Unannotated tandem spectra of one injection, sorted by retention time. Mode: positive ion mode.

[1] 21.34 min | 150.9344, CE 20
95.2926:100 83.5717:100 63.8903:100

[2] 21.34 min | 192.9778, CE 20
151.3747:15 132.9423:100 132.5858:15 128.0928:15

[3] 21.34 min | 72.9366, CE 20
72.9366:63 55.9341:100 54.9374:15 54.5574:3

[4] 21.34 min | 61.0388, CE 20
49.7749:100

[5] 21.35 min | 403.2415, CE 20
403.2427:96 296.8952:71 274.0770:12 256.9552:48 237.0425:100 230.9458:41 206.8661:40 165.8989:56 72.9371:64

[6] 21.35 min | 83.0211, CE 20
56.4330:100

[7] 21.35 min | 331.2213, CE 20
331.2213:100 249.8757:15 216.8621:22 215.0316:22 215.0082:18 188.8650:24 168.9194:34 158.9848:24 150.9110:34 95.0854:24 94.9371:16 72.9575:20 55.0529:31 41.0390:40

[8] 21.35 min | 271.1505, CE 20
256.0948:12 254.2478:62 212.9324:35 212.2355:35 197.9491:43 168.9448:67 150.9339:98 125.9402:47 90.9154:10 71.0857:38 61.0454:35 57.0689:43 55.9355:100 41.0388:41

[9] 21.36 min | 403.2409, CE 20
403.2410:100 330.2821:18 315.0526:23 295.7668:5 290.0882:5 215.8782:24 198.8607:16 197.8733:19 189.9213:18 172.0034:28 87.0468:5 53.9299:5 45.0353:33

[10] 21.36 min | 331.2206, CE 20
331.2200:100 284.8540:36 244.9478:28 243.7817:24 231.0080:33 228.9819:27 227.9753:27 209.9607:29 188.8584:23 171.8531:33 136.0610:22 131.9839:22 99.9477:27 51.9416:23

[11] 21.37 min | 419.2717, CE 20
419.2739:100 411.2831:40 385.0545:7 383.2000:7 316.0375:7 296.8076:16 272.9098:25 235.8226:7 230.9602:41 229.9606:7 210.9162:7 171.0609:29 87.9879:7 81.8990:7

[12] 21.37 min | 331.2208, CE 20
331.2190:100 222.8656:20 210.9463:32 208.9514:45 188.8557:12 182.8929:23 165.9686:22 165.9011:30 149.9048:27 130.9762:33 114.9455:30 90.9465:17 72.0878:28 70.0652:28

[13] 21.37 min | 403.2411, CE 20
403.2372:73 368.9906:15 361.6726:15 282.8844:63 246.8979:40 220.8462:38 207.8267:28 182.8275:15 180.8878:53 161.1460:15 155.9742:35 90.9448:100

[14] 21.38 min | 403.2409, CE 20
403.2438:100 395.2307:9 315.9056:34 313.3056:25 300.8820:29 286.7149:31 285.1994:14 284.9792:19 243.7840:34 240.8970:33 209.9106:46 179.8579:42 168.9829:27 43.0547:38

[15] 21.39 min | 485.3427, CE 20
425.3337:57 359.2044:55 295.9969:60 273.2169:60 247.2022:48 225.1426:48 213.8599:67 133.0825:69 121.0264:71 119.0839:64 71.0848:93 57.0709:91 45.0426:62 45.0322:100

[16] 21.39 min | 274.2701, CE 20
274.2688:100 176.9835:43 158.9749:33 134.8908:67 97.9561:54 71.9297:70 57.0696:48

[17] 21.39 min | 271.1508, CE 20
244.2555:55 193.0013:74 178.9209:41 160.9068:64 150.9974:64 150.9343:100 146.9486:35 133.9025:57 126.9974:66 115.9557:30 70.9573:24 59.0481:38 55.9334:71 41.0377:55

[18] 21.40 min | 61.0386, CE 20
50.3086:100 40.5701:100

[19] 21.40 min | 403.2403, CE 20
403.2385:100 362.3035:9 339.3248:50 305.0169:24 302.8036:38 249.8306:9 189.8775:33 92.0646:9

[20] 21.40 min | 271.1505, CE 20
254.2448:99 212.9774:64 210.9666:74 168.9438:44 152.9340:92 150.9345:100 134.9229:47 132.9041:49 97.9299:74 91.0838:71 89.0596:50 58.0729:67 45.0335:83 44.0211:47

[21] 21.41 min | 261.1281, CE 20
261.1271:100 238.2909:5 232.8248:17 217.9870:20 185.9837:25 160.9687:20 130.9983:10 98.9745:21 56.9653:28 56.9428:21 55.9322:9

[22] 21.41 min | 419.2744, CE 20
419.2707:100 400.3056:17 344.8647:42 342.2429:7 341.3537:7 340.1985:30 258.8737:27 246.8966:16 241.9491:30 164.8323:18 149.0226:34 78.9923:7

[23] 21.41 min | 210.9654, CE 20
194.8301:24 193.0002:100 178.1946:24 171.8363:24 155.1690:24 152.9293:89 151.9321:74 150.9330:29 147.3906:24 116.8931:24 92.8991:74 77.3001:24

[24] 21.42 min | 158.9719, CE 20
74.9687:8 74.9515:24 70.9578:56 56.9439:100 55.9330:60 44.0139:72

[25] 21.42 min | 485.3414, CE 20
414.9622:39 397.2963:35 378.8522:71 373.8407:42 369.8802:35 359.2003:16 335.8235:47 320.8987:47 174.9887:100 141.9558:87 133.0841:53 110.0705:47 90.0594:92 45.0354:81

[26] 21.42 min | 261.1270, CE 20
261.1277:100 235.8033:8 186.9860:34 163.9579:31 161.0084:8 130.9804:26 114.9828:34 82.9794:59 56.9411:82 55.9362:70

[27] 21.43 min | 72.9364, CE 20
72.9383:30 63.7823:3 56.9326:11 56.4424:3 55.9342:100

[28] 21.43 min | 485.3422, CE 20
412.7752:40 377.8082:62 345.8141:48 338.8083:56 315.1769:56 292.2199:100 288.8921:67 247.2015:46 184.9456:73 177.1090:81 127.1479:56 121.0638:58 72.0884:92 45.0321:92

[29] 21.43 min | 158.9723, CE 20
133.0350:14 116.9983:17 112.0071:4 70.9563:15 56.9413:100

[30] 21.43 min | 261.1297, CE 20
206.9559:100 132.0031:51 119.0831:26 118.9425:64 72.9365:22 55.9333:54 51.9392:44 43.0099:26 41.0418:63

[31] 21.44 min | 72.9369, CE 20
72.9355:61 55.9344:100

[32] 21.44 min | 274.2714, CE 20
274.2701:100 255.2491:72 212.9252:22 180.9960:33 177.8611:22 172.9873:30 156.0199:39 133.9225:32 130.9777:30 127.8846:19 57.9327:21 56.9347:17 45.0336:43 41.0397:40

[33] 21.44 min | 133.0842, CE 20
120.6132:24 76.1135:22 72.9373:100 59.9294:98 41.2769:22

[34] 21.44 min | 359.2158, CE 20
334.2361:17 280.0207:17 268.9956:17 258.9191:43 237.0165:17 236.8544:17 200.8408:17 190.8731:100 186.9819:63 145.8566:17 144.9280:19 118.9839:89 80.9459:35 55.9345:59

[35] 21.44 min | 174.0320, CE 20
69.9601:100

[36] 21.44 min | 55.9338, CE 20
55.9339:100

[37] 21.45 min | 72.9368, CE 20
57.4959:6 56.9348:39 56.0982:33 55.9340:100 53.2672:6 44.1173:6

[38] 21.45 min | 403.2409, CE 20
359.1542:24 345.0169:97 343.9343:68 276.0995:65 258.2803:24 214.9642:24 212.9606:24 207.8297:81 159.9565:100 87.0674:24 44.9901:24

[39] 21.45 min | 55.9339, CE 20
55.9335:100 53.9391:4

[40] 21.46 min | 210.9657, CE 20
194.0125:47 186.9905:59 168.9460:37 150.9326:66 148.9365:100 136.0224:69 122.9791:15 112.0258:100 90.8993:54 55.0521:97

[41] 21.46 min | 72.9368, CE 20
72.9360:37 65.9800:7 55.9331:100

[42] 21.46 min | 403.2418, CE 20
403.2433:100 355.8618:24 343.8232:20 306.8342:29 283.2620:17 270.8655:15 267.8650:18 255.8439:16 252.9903:20 230.8836:24 155.1193:7

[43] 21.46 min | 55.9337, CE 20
56.1476:1 55.9338:100 54.9374:5

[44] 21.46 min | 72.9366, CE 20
72.9371:14 60.4332:5 58.3884:5 58.3379:5 55.9337:100 53.4968:5 48.9467:5

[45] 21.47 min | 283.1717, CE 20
161.9826:26 156.9794:4 148.9865:11 130.9439:19 95.0843:34 81.9614:21 77.2064:11 57.9127:8 57.0691:24 55.9332:18 55.0528:63 45.0331:100 41.6184:10 41.0389:15

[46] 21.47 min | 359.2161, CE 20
359.2112:100 296.9379:59 280.8345:73 185.1620:18 183.9141:49 142.8846:88 128.8711:88

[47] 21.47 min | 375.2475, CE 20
375.2457:100 353.2660:2 283.1687:6 246.9344:15 225.0327:5 215.8339:10 214.9094:7 190.8709:16 171.8524:7 134.9216:14 116.1263:2 58.0406:2 55.9349:8 45.0341:14

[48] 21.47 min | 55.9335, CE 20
55.9338:100 53.9384:12

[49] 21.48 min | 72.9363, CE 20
72.9361:38 56.9472:15 56.9333:32 55.9340:100 45.6143:12

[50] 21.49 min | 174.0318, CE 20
151.9941:31 140.0446:31 118.6619:31 55.9343:100 51.6033:31

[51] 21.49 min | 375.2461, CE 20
375.2469:100 335.9792:9 286.9889:11 275.8261:10 253.0155:7 251.2286:8 191.8605:7 147.1156:11 140.8715:5 136.0597:12 133.0842:13 71.0882:13 51.9403:12 42.9249:2

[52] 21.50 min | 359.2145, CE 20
298.9001:47 288.9489:15 252.0814:15 239.9947:73 172.8593:40 169.8626:70 149.9043:77 137.1304:100 133.9919:88 132.8979:48

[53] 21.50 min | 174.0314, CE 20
138.4477:26 60.4137:26 58.4220:26 55.9332:100 51.0448:26

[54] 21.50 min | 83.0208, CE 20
48.3066:100

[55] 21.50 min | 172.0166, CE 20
44.8826:100

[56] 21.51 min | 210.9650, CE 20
188.1791:18 181.1101:18 150.9525:24 150.9343:69 102.0868:18 81.0702:100 80.9924:63

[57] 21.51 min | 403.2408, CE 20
403.2421:100 391.1169:14 302.0988:48 238.8347:14 162.9106:14 151.9651:36

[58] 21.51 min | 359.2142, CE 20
359.2164:100 342.3063:62 296.9350:79 274.9121:53 247.0012:92 227.9537:87 226.0002:53 183.9257:17 172.8575:94 144.8669:51 137.9489:17 56.9632:17

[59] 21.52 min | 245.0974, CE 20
188.9196:70 180.9579:17 180.9088:48 154.9727:100 116.9614:85 55.9334:63

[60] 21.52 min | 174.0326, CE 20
90.4312:17 71.9512:100 59.4282:17 58.4773:17

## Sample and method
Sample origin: Homo sapiens
MS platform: Bruker TIMS tof MS
Preparation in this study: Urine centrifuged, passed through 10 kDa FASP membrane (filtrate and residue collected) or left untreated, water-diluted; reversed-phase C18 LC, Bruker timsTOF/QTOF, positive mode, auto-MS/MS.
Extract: FASP residue (concentrate)
Material: urine
Sample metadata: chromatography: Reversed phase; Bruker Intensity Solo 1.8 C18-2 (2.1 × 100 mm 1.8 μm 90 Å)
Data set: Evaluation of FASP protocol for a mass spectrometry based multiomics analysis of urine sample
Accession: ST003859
